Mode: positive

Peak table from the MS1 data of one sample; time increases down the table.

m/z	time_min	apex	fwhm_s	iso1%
563.901	2.92	4.9e1	3	-
297.080	2.92	4.6e1	8	-
318.935	2.92	3.9e1	2	-
157.976	2.92	1.7e2	4	-
159.970	2.92	7.4e1	4	-
119.959	2.93	3.6e1	15	-
147.938	2.96	8.2e1	3	-
140.952	2.96	6.6e1	35	-
117.961	2.97	1.7e2	48	-
298.095	2.97	9.9e1	3	-
380.839	2.97	3.7e1	10	-
113.964	2.98	1.2e2	68	-
471.197	2.98	7.7e1	4	-
101.009	2.98	5.1e1	46	-
449.107	2.99	1.2e2	3	-
125.966	2.99	6.4e1	33	-
114.960	2.99	6.2e1	13	-
130.968	2.99	5.3e1	8	-
611.161	2.99	4.9e1	2	-
382.838	3.00	3.7e1	15	-
160.080	3.01	7.6e1	4	-
670.034	3.02	5.2e1	4	-
182.962	3.02	4.4e1	3	-
103.058	3.03	4.2e1	5	-
396.024	3.03	7.1e1	3	-
690.015	3.03	5.9e1	4	38
1376.011	3.03	5.8e1	2	-
769.978	3.03	5.4e1	3	-
918.058	3.03	5.2e1	3	-
445.995	3.03	5.0e1	4	-
315.926	3.03	4.6e1	5	-
196.044	3.03	4.4e1	6	-
132.048	3.04	1.3e2	4	14
536.128	3.04	1.3e2	2	-
474.974	3.04	1.0e2	4	-
325.098	3.04	9.2e1	3	-
712.945	3.04	7.8e1	3	-
114.036	3.04	6.8e1	5	-
916.064	3.04	6.2e1	3	-
792.906	3.04	6.0e1	4	58
